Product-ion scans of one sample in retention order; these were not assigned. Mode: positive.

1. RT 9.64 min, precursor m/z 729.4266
201.1280   8
233.1539   21
441.2156   10
497.2789   100
498.2818   29

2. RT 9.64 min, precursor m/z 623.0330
289.9412   5
290.9292   6
300.3281   13
329.9542   5
331.9547   7
351.9597   8
353.9541   6
393.9719   15
413.9787   9
415.9680   12
455.9828   16
457.9877   5
475.9911   15
477.9903   30
540.0059   87
541.0090   12
558.0186   18
620.7052   100
623.0326   68

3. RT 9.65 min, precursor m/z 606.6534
111.0873   2
121.0710   2
163.1469   1
179.1457   2
267.2674   6
270.3084   2
280.2984   1
284.3340   2
296.3347   13
298.3431   2
301.3300   1
323.3288   9
324.2084   2
324.3501   3
326.3763   3
338.3781   2
340.3493   2
340.3836   2
352.3899   10
353.3965   3
356.3799   2
383.1467   2
495.2549   2
590.6545   5
591.6516   1
604.6384   1
604.6830   3
606.6536   100

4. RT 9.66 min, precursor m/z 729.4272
175.1125   6
201.1293   12
233.1541   27
441.2151   10
442.2186   5
497.2783   100
498.2802   33
499.2824   7

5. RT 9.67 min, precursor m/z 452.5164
200.2366   4
256.2930   2
282.3123   4
284.3360   2
300.3267   37
301.3337   7
356.3835   2
452.5177   100

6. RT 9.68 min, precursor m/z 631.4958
362.1869   4
418.2495   27
419.2529   4
474.3123   100
475.3156   25
476.3197   4
530.3746   64
531.3778   20
532.3824   4
586.4393   35
587.4403   15

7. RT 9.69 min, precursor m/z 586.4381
362.1889   20
363.1909   5
418.2481   48
419.2499   14
474.3116   100
475.3152   35
476.3232   6
530.3750   33
531.3788   12
586.4405   6

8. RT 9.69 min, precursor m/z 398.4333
115.9602   8
144.1804   6
147.1246   7
212.2442   12
225.0905   6
240.2694   5
244.2608   13
254.2852   6
272.2914   16
282.2952   8
282.3181   8
283.3116   8
287.1052   5
300.3319   9
310.3485   85
311.3479   9
311.3802   6
312.3593   11
326.3983   6
328.3524   43
339.3775   9
340.3547   12
340.3938   15
352.3503   6
352.4022   6
354.3690   22
354.4021   9
396.4522   100

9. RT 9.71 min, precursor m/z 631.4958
362.1838   7
418.2498   21
419.2542   8
474.3114   100
475.3155   30
530.3736   59
531.3817   22
586.4383   34
587.4402   10

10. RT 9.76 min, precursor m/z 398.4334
198.2323   4
244.2657   16
272.2959   4
282.3114   10
284.3122   4
310.3451   58
311.3507   16
312.3584   8
326.3745   5
328.3608   21
329.3670   5
339.3848   5
340.3558   15
341.3627   4
355.3757   5
396.4173   100

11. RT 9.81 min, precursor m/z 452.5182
114.0961   1
133.1082   1
190.8610   1
200.2423   4
228.2625   2
281.1026   1
282.3195   2
283.1293   1
284.3300   4
300.3278   21
301.1365   1
301.3280   4
336.3609   1
341.3996   1
356.3831   4
357.3886   1
400.4409   1
413.3777   1
452.5169   100

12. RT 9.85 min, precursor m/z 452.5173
133.1091   1
170.1193   1
186.2252   1
193.1242   1
200.2361   1
213.2027   1
228.2670   2
277.1869   1
282.3140   3
284.3232   2
296.3230   1
298.3215   1
300.3254   17
301.3281   3
308.8077   1
319.7913   1
356.3895   3
366.4047   1
395.2371   1
409.4568   1
452.5172   100

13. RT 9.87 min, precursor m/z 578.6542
95.0886   11
111.1242   7
217.1596   6
239.2332   8
267.2695   15
268.2991   16
270.3194   20
272.2527   6
280.3127   6
282.3240   9
295.3024   11
296.3319   27
300.3279   100
310.3441   7
312.3579   8
323.3295   11
324.2756   6
324.3586   26
326.3519   6
326.3770   13
338.3678   7
339.3450   6
352.4081   11
422.4308   6
423.1882   6
562.6304   6
575.4076   6
576.6415   45

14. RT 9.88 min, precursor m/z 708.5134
122.0515   4
163.1115   5
167.1226   6
181.1534   5
229.1475   5
300.3318   9
363.1700   8
364.1802   6
377.3217   5
383.1367   19
418.4271   5
419.2346   10
439.2074   44
440.1991   8
441.2039   9
474.3724   9
495.2652   90
496.2702   24
551.3301   100
552.3309   36
553.3309   12
593.3526   5
607.3427   9
607.3895   54
608.4070   18
663.4633   13
664.4651   15
665.4617   8

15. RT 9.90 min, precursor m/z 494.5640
101.0677   2
113.1008   2
124.1237   3
235.1353   3
243.2935   4
267.1219   2
268.3062   3
278.8092   3
300.3314   3
317.7964   3
324.3612   3
339.3889   2
340.3841   8
354.8345   3
380.3650   3
399.8244   2
447.2158   3
453.4039   2
492.5498   10
494.5613   100

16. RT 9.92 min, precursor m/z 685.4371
109.1037   3
126.0890   3
197.0777   3
211.0748   3
234.9489   3
235.2066   3
265.2539   4
378.4066   3
393.3152   4
393.4108   3
423.2135   6
497.3042   3
531.3527   3
586.4299   3
616.5265   5
629.3773   22
630.2644   3
630.3673   5
666.6530   4
683.6158   3
685.4346   100

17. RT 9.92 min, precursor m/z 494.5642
97.1020   2
182.1861   2
184.2146   2
226.8965   2
240.2697   2
242.2787   3
244.2734   2
270.3100   3
275.1513   2
278.2826   2
282.3165   6
284.3247   2
289.7976   2
297.3426   2
309.8104   3
328.3571   2
336.8113   2
339.1826   2
341.3929   2
352.8212   2
354.8185   2
356.3891   2
363.7877   2
379.4098   2
412.4425   2
478.4890   2
492.5464   6
494.5626   100

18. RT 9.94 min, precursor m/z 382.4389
100.0557   10
113.1397   8
270.2801   8
300.3276   8
338.3745   11
340.3904   67
380.4201   100

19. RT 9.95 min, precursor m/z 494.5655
98.1011   3
125.0748   2
125.0981   2
139.0970   3
172.2127   2
207.0240   2
237.1525   2
242.2876   2
268.3037   3
270.3103   3
272.2958   4
284.3345   3
318.7959   3
336.8043   2
338.3760   4
340.3971   4
356.3927   3
357.3916   3
381.7996   3
407.2434   2
491.5309   2
492.5109   2
492.5528   4
494.5630   100

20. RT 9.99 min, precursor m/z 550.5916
142.1599   2
242.2815   2
254.2789   1
267.2296   2
267.2691   13
268.2848   4
270.3181   2
282.3140   3
284.3266   5
285.3298   2
288.1950   2
290.0031   1
296.3313   21
297.3330   5
298.3023   2
299.3095   1
300.3270   5
338.3769   3
340.4095   1
352.3873   2
356.3859   10
438.4305   2
502.5586   1
534.5935   4
535.5914   3
548.2740   1
548.6066   8
550.5914   100

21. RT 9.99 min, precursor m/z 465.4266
125.0292   2
128.1455   2
156.1779   2
170.1417   3
183.1769   2
198.2012   2
211.2038   3
218.1305   2
242.2902   4
259.2112   2
282.3302   2
284.3304   2
295.3170   2
297.2469   2
307.1783   2
338.3755   10
340.3844   3
349.9491   2
356.3826   7
397.2572   2
421.4710   2
463.3811   2
465.4272   100

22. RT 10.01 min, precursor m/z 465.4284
125.1015   5
145.1359   4
183.1800   6
214.2147   3
214.2537   3
251.1284   3
267.2665   8
268.2647   3
275.1551   3
280.3048   4
282.3111   5
284.3216   5
322.3173   3
324.3581   4
338.3814   7
340.3996   3
356.3865   10
465.4261   100

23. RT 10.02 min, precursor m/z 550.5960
96.0934   1
109.1054   2
162.1129   2
197.1211   2
244.2433   1
267.2694   18
268.2625   2
272.2937   3
273.2991   1
284.3308   7
285.3347   2
296.2600   1
296.3301   27
297.3326   6
298.3120   3
298.3431   5
300.3299   4
310.3410   2
338.3676   3
340.3899   1
356.3904   9
357.3919   2
366.3738   2
534.5513   2
534.5997   5
548.4902   2
548.6088   6
550.5969   100

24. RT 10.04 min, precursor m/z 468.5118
100.0815   7
104.0778   6
170.1685   7
184.2069   6
198.2319   7
212.2450   13
213.2426   7
227.2646   7
230.2481   6
254.2809   6
267.2564   8
268.3065   7
270.3172   13
282.3127   9
283.2595   8
285.3376   7
323.1356   7
325.3713   8
338.2767   5
338.3783   36
340.3953   31
341.3939   13
356.3812   25
357.3839   12
448.4385   5
465.4330   23
466.4262   35
466.5306   100

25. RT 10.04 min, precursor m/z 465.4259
189.1557   6
214.2597   9
230.2549   7
267.2745   7
268.2694   7
285.3340   8
296.3300   7
299.0485   6
338.3751   24
340.3979   14
352.4008   8
356.3900   24
409.7924   6
463.3041   14
465.4240   100

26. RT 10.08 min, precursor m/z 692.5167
328.3526   4
385.2409   6
423.3618   5
479.2682   15
481.2505   7
495.2701   4
535.3292   100
536.2679   5
536.3338   37
537.3057   11
591.3954   70
592.4003   26
593.3776   10
647.4578   31
648.4572   18
649.4423   5
690.7607   7

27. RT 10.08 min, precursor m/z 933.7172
317.2046   19
318.2102   13
335.2198   35
379.1968   14
401.2580   16
487.3135   14
525.3828   14
565.3842   26
569.3868   20
599.5002   14
621.4799   16
653.4832   32
680.5013   21
682.4990   14
693.5007   17
707.5375   19
764.5898   25
794.5972   14
803.6167   26
804.6205   39
805.6270   20
821.6301   14
845.6252   100
846.6384   73
847.6488   21
915.6892   24
916.7027   27
933.7173   88

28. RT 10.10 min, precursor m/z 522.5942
128.1477   1
149.0632   1
168.1412   2
183.1812   1
199.1536   1
212.2363   1
213.0631   1
239.2416   4
267.2668   3
268.3008   4
270.3145   7
272.3142   2
282.3112   5
284.3322   4
296.3291   4
297.3425   2
298.3224   1
317.2071   1
328.3568   4
346.3402   2
352.3651   1
356.3849   1
357.3978   1
506.5670   2
520.5076   2
520.5763   8
522.5944   100

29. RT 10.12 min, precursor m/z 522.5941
95.0900   2
115.9670   1
149.0563   2
167.1088   2
196.1509   1
239.2365   9
267.2670   4
268.2957   3
270.3128   4
271.3190   2
282.3185   3
284.3230   2
287.3186   1
296.3313   2
298.3139   3
300.3313   2
328.3484   1
338.3718   2
353.3648   2
357.3544   1
394.3802   2
503.2888   2
504.5420   2
505.4280   2
506.5628   3
520.5717   5
522.5911   100

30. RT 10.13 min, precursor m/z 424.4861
102.0944   2
200.2426   3
212.2317   3
228.2773   2
267.2113   2
267.2618   3
268.3042   4
284.3308   3
285.3297   3
296.3416   3
298.3525   2
300.3275   5
336.3700   3
338.3798   8
339.3748   5
342.3957   3
354.3713   4
382.4052   3
422.4684   12
424.4835   100

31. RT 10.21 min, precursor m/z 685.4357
685.2953   1
685.4349   100

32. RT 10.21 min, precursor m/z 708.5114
439.2031   16
495.2649   88
496.2671   25
551.3275   100
552.3298   34
553.3347   7
607.3900   82
608.3915   32
609.3967   8
663.4534   52
664.4556   22
665.4609   5

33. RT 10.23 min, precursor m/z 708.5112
439.2019   15
440.2061   5
495.2645   89
496.2687   24
497.2702   4
551.3276   100
552.3309   33
553.3324   6
607.3905   77
608.3938   32
609.3972   5
663.4534   44
664.4578   21
665.4583   5

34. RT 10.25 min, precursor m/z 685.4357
685.4360   100

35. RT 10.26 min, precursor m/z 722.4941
439.2039   15
440.2046   4
495.2632   57
496.2693   13
551.3268   59
552.3319   18
553.3351   5
607.3908   45
608.3929   19
663.4547   19
664.4611   8
685.4354   100
686.4407   6

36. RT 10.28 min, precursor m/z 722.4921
439.2014   7
495.2646   41
496.2668   13
551.3265   43
552.3317   17
553.3367   4
607.3904   32
608.3935   16
663.4529   14
664.4562   8
685.4349   100
686.4352   6

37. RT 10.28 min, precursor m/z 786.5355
123.0958   13
124.0903   100
125.0910   16
495.2639   25
496.2646   8
551.3267   20
552.3362   6
607.3867   23
608.3948   9
609.3964   5
663.4542   9
664.4609   4

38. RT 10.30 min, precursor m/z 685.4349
685.4348   100

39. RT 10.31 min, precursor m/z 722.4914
439.2013   5
495.2626   25
496.2686   8
551.3267   25
552.3320   7
607.3905   17
608.3911   6
663.4517   9
685.4341   100
686.4373   6

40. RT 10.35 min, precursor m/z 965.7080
525.3528   23
557.3483   17
584.3779   19
597.4033   13
653.4742   13
667.4498   18
669.4675   18
685.4646   53
686.4694   18
697.4686   17
707.4893   15
708.5052   12
725.5015   36
726.4944   18
737.4985   16
749.4968   86
750.4984   45
765.5074   17
819.5723   29
820.5737   26
821.5789   12
837.5878   100
838.5914   52
839.5887   18
877.6201   46
878.6254   31
947.6980   13
965.7128   29

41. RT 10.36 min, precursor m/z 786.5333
123.0975   13
124.0907   100
125.0899   16
184.0739   18
495.2578   16
496.2732   13
505.3516   6
551.3240   18
552.3296   5
607.3845   20
608.3928   5
609.3925   4
664.4637   4
720.6422   9

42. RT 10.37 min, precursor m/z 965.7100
207.0992   14
335.2149   19
405.2212   14
525.3536   51
585.3749   11
597.3692   17
653.4702   15
667.4453   13
669.4612   21
685.4653   66
686.4664   18
697.4691   22
707.4882   30
708.4919   44
709.4750   13
725.4966   100
726.4950   40
727.5068   15
749.4966   58
750.4934   43
819.5767   43
820.5724   27
821.5779   12
837.5898   64
838.5943   62
877.6156   30
878.6339   17
965.7155   33

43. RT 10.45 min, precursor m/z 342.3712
198.2130   5
212.2400   8
229.1747   5
240.2739   8
254.2842   63
255.2860   19
256.3006   8
272.2961   45
273.2862   8
282.3164   21
298.3529   5
340.3949   100
342.3672   11

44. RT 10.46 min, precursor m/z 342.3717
156.1769   5
240.2680   6
254.2842   87
255.1558   5
255.2908   16
256.2952   11
272.2527   5
272.2932   56
273.2965   5
274.3226   4
282.3123   11
310.3446   10
340.2936   4
340.3943   100
342.3720   8

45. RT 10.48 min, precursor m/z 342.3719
170.1930   6
212.2392   8
240.2725   5
254.2847   100
255.2854   34
256.2881   4
272.2944   62
273.2982   10
282.3129   7
310.3422   6
340.3932   45
342.3742   17

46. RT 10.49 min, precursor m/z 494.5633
109.1069   2
112.9889   2
156.1050   2
168.0757   2
207.0076   2
242.2901   2
254.2771   2
256.2967   2
268.3010   2
274.8068   2
282.3229   3
284.3311   7
296.3355   2
300.3322   3
326.3638   2
335.2091   2
344.8253   2
352.8188   3
379.8083   2
426.8031   3
492.5487   6
494.5618   100

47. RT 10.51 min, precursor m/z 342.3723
114.1376   5
128.1456   7
170.1965   5
184.2064   9
188.2041   5
212.2389   7
240.2686   4
254.2844   100
255.2831   12
256.3036   15
272.2943   70
273.2966   13
282.3181   19
310.3460   11
311.3467   6
340.3914   74
342.3734   13

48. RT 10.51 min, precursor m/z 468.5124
144.1470   6
183.1737   7
212.2333   6
226.2572   5
267.2669   6
268.2989   9
282.3167   7
300.3236   7
338.3767   79
339.3794   24
340.3902   44
341.4015   7
356.3839   100
357.3868   22
358.3750   4
422.3646   4
466.4800   13
466.5329   81
468.5183   28

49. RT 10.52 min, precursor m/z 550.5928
109.1086   2
110.1008   1
197.0877   1
210.1239   1
211.2063   2
225.2208   1
267.2688   16
268.2709   2
268.2999   4
270.3130   4
272.2899   2
282.3118   3
284.2939   2
284.3290   5
296.3297   24
297.3300   2
298.3482   1
300.3235   2
324.3598   2
338.3731   2
339.3795   2
356.3865   13
357.3903   2
423.4430   1
534.5577   1
534.5978   3
548.5965   4
550.5948   100

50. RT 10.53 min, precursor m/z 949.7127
317.2032   23
319.2206   17
335.2206   20
541.4017   14
585.3781   13
637.4828   16
638.4826   14
653.4736   14
696.4949   29
697.4961   22
709.5035   25
710.4960   19
765.5618   15
779.5778   20
780.5940   26
797.5908   18
819.6068   18
820.6167   45
821.6155   27
837.6201   17
838.6223   15
849.6149   14
861.6206   89
862.6356   40
863.6307   20
931.7009   33
932.7072   35
949.7151   100

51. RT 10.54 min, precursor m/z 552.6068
267.2689   22
268.2717   5
268.2924   4
284.3335   8
286.1815   5
296.3311   36
297.3333   9
298.3112   8
300.3283   4
356.3905   22
357.3927   6
534.5972   10
549.6021   5
550.6213   100
552.6039   84

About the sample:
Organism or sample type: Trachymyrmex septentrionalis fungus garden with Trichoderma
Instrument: impact
Study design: Extracts of Trachymyrmex septentrionalis fungus garden and ants (adults, and treated groups) colonized or treated with three Trichoderma strains, compared with PBS control. The design aims to profile metabolites produced by Trichoderma in fungus gardens.
Sample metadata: material: fungus garden; extract: dichloromethane-methanol 2:1
Project: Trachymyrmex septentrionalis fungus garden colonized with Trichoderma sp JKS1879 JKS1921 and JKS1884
